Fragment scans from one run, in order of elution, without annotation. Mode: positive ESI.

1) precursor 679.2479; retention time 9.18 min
[118.0912,9]
[189.1596,9]
[201.1898,9]
[233.2049,8]
[285.1673,8]
[337.0981,41]
[338.1015,8]
[365.1374,100]
[365.1879,9]
[366.1385,31]
[493.3803,9]
[676.5038,32]
[677.5023,22]
[677.5659,10]

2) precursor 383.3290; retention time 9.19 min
[95.0883,13]
[111.0940,11]
[136.1228,6]
[158.9841,5]
[161.0950,6]
[175.1115,16]
[175.1417,6]
[181.1598,6]
[301.2705,6]
[312.3139,8]
[338.2969,6]
[363.3253,8]
[367.3746,5]
[383.3308,100]

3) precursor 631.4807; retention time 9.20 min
[123.0811,13]
[179.0884,11]
[279.2382,12]
[295.2341,11]
[319.2736,11]
[321.2551,17]
[341.2815,15]
[350.2113,14]
[354.3131,11]
[372.2758,11]
[375.2444,14]
[629.3819,23]
[629.4700,79]
[631.4807,100]

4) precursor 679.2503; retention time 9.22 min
[97.0883,8]
[264.2759,11]
[283.2654,10]
[336.2182,9]
[337.1057,56]
[365.1369,100]
[366.1265,17]
[617.4027,8]
[662.5012,9]
[675.5099,10]
[676.4608,12]
[676.5177,21]
[676.5869,15]
[677.5156,22]

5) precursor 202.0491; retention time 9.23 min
[153.0712,33]
[159.1144,100]
[184.1319,80]

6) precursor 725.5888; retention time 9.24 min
[99.0823,9]
[115.0711,4]
[185.1213,4]
[213.1165,5]
[249.1915,4]
[250.2536,4]
[262.2504,4]
[307.2557,6]
[332.0800,4]
[436.3064,4]
[706.5557,4]
[723.2372,5]
[723.5759,18]
[725.5841,100]

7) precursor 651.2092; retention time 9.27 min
[95.0771,5]
[147.1151,6]
[255.1251,6]
[317.2508,6]
[337.0229,7]
[337.1034,100]
[338.1131,17]
[339.2798,8]
[353.2717,13]
[367.3557,5]
[648.4949,7]
[649.4533,9]
[649.4974,12]
[649.5829,6]

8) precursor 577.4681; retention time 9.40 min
[167.1063,26]
[177.1232,22]
[189.1143,100]
[237.1926,23]
[245.2155,27]
[249.1971,31]
[262.9984,23]
[277.2181,43]
[295.2230,34]
[296.2272,31]
[337.0988,28]
[365.1352,30]
[575.4343,81]
[575.5049,40]

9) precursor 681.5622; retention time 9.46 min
[133.0743,4]
[249.2028,4]
[257.1964,4]
[297.1572,5]
[337.0967,31]
[338.0966,10]
[339.2267,4]
[365.1349,74]
[366.1380,13]
[381.2047,4]
[625.3599,4]
[679.4486,6]
[679.5453,23]
[681.5566,100]

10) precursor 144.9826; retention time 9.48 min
[103.9555,22]
[121.9504,28]
[121.9667,53]
[131.9635,16]
[144.9794,100]

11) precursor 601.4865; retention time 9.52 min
[137.1346,6]
[157.1195,6]
[170.1237,6]
[227.2019,7]
[255.2202,7]
[282.6896,7]
[319.1992,9]
[319.2278,20]
[337.2754,5]
[365.1250,5]
[389.2424,5]
[447.2908,5]
[599.4652,9]
[601.4827,100]

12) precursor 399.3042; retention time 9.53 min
[147.0676,53]
[147.1193,48]
[194.2363,17]
[263.2423,39]
[299.1346,40]
[308.2890,15]
[351.3450,35]
[397.2914,36]
[397.3622,100]

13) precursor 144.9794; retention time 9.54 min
[99.1347,5]
[121.9395,17]
[121.9698,100]
[131.9409,12]

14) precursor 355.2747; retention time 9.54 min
[95.0808,100]
[279.2425,72]
[296.1294,77]
[353.2670,49]

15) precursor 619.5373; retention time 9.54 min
[139.1437,24]
[227.1668,44]
[227.1913,33]
[227.2098,36]
[229.1549,24]
[237.1823,29]
[249.1588,23]
[364.3061,23]
[601.4901,100]
[601.5179,73]
[602.4382,27]
[602.5097,44]
[603.5222,30]
[617.5386,24]

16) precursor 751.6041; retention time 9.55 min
[95.0842,3]
[132.1044,3]
[234.2185,3]
[236.2088,3]
[313.2798,3]
[337.2722,3]
[468.3662,3]
[469.3300,4]
[479.3762,3]
[481.3972,4]
[492.3599,7]
[748.5874,5]
[748.6431,4]
[751.6061,100]

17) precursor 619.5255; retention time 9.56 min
[115.0810,22]
[117.0919,30]
[171.0905,26]
[173.1291,30]
[227.2006,51]
[249.2261,28]
[323.2921,39]
[337.2737,38]
[365.2560,22]
[447.2958,24]
[527.2667,26]
[601.5107,100]
[602.5163,80]
[619.5206,96]

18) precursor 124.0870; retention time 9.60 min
[110.3500,9]
[124.0886,100]

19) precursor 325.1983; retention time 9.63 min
[231.2067,10]
[236.1545,18]
[242.1017,14]
[269.1387,20]
[309.2091,10]
[325.1952,100]

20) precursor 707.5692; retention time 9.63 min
[141.1247,10]
[179.1292,7]
[227.1693,13]
[227.1987,8]
[253.1902,10]
[283.2755,9]
[365.1273,45]
[366.0832,8]
[366.1409,30]
[397.3839,10]
[575.5156,10]
[705.4382,12]
[705.6284,8]
[707.5792,100]

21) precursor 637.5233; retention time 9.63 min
[251.2406,20]
[279.2263,38]
[297.2340,17]
[323.2858,15]
[325.1874,24]
[337.0999,56]
[339.2844,82]
[353.2671,26]
[599.4950,15]
[603.5535,15]
[617.5085,100]
[618.4472,18]
[618.5169,25]
[635.4951,34]

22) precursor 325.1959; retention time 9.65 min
[231.1297,3]
[325.1970,100]

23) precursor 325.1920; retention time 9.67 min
[115.9604,17]
[140.9688,4]
[165.1177,5]
[253.9050,9]
[267.1317,11]
[309.2018,7]
[323.1409,11]
[323.1974,15]
[325.1943,100]

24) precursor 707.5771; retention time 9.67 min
[122.0974,4]
[173.0681,4]
[199.1555,6]
[251.1265,6]
[284.2744,5]
[365.1368,42]
[366.1078,5]
[366.1443,6]
[466.0121,5]
[483.3502,4]
[538.3534,4]
[609.4319,5]
[648.4346,5]
[707.5793,100]

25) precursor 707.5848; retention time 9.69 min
[117.0957,3]
[243.1622,4]
[269.2512,4]
[283.2718,4]
[310.2467,5]
[313.2714,5]
[316.3027,3]
[337.1145,3]
[365.0095,3]
[365.1411,35]
[366.1292,9]
[575.4496,4]
[689.1014,3]
[707.5785,100]

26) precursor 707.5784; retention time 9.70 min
[146.1100,5]
[239.1473,5]
[310.2918,8]
[311.2807,10]
[365.1337,57]
[366.1175,7]
[366.1438,5]
[367.1143,5]
[425.3198,5]
[585.8377,5]
[649.4929,5]
[690.3966,6]
[705.6343,6]
[707.5834,100]

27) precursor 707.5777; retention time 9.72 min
[177.0812,3]
[182.1191,3]
[227.1886,3]
[281.0534,4]
[309.2550,5]
[310.2810,3]
[337.1083,3]
[365.1301,24]
[367.1382,8]
[446.3343,5]
[704.4992,4]
[704.6295,5]
[705.6074,3]
[707.5760,100]

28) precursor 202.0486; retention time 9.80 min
[200.9863,35]
[201.1074,12]
[202.0443,100]
[202.1446,11]

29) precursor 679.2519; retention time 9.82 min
[283.2615,22]
[284.2314,4]
[284.2715,10]
[337.1009,47]
[338.1093,14]
[365.1353,100]
[366.1391,22]
[367.1403,4]
[676.6109,13]
[677.6056,7]

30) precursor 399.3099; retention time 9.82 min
[177.1650,12]
[203.0005,9]
[203.1828,22]
[217.0780,13]
[233.0443,15]
[296.2452,16]
[299.2859,17]
[337.0611,8]
[337.0987,11]
[373.1797,12]
[393.1353,12]
[397.2906,10]
[397.3773,16]
[399.3049,100]

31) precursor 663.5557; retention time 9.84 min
[84.0815,73]
[188.1657,80]
[229.1251,76]
[254.0243,60]
[277.2184,58]
[284.2638,95]
[323.1392,66]
[337.1035,83]
[349.2350,55]
[358.2668,55]
[441.2239,71]
[552.3380,54]
[661.5017,100]
[661.5428,79]

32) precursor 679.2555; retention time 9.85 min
[283.2586,11]
[337.1008,44]
[338.1078,12]
[339.1136,4]
[365.1366,100]
[366.1376,31]
[367.1466,4]
[676.5986,9]
[677.5906,5]

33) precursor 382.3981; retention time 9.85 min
[80.9156,5]
[85.0975,20]
[99.1200,22]
[135.1205,11]
[161.1338,20]
[175.1456,12]
[213.1436,11]
[251.0595,13]
[257.2483,21]
[359.1760,15]
[360.0992,5]
[382.3991,100]

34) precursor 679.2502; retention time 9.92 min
[337.1034,46]
[338.1086,11]
[365.1331,100]
[366.1357,22]

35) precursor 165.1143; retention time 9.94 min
[80.9524,62]
[84.0444,45]
[101.9701,62]
[148.0923,100]
[149.0900,58]

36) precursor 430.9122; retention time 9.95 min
[83.0896,35]
[158.9583,54]
[215.0549,9]
[226.9473,100]
[307.1115,31]
[309.0371,19]
[311.0584,11]
[362.9024,14]
[365.1185,15]
[365.1467,17]
[386.8123,24]
[390.9959,15]
[391.1574,19]
[429.2461,21]

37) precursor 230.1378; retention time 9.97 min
[105.0355,7]
[109.0923,6]
[116.9548,4]
[124.0649,5]
[131.9795,5]
[160.9957,9]
[172.0909,5]
[188.9760,9]
[189.9825,5]
[200.9620,5]
[209.0320,5]
[215.0128,7]
[225.9306,7]
[230.1403,100]

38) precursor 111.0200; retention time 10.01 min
[77.9119,32]
[87.0030,100]
[88.0168,29]
[90.0057,40]
[97.0097,65]
[98.8751,9]
[99.0192,21]
[100.0118,78]
[100.8504,8]
[109.0168,25]

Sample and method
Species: Homo sapiens
Mass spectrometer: maXis
Sample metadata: extract: 80% methanol; clinical group: deceased; treatment: decomposition of donor body outdoors; material: skin swab; method: reverse phase C18, positive ESI, maXis II
Title: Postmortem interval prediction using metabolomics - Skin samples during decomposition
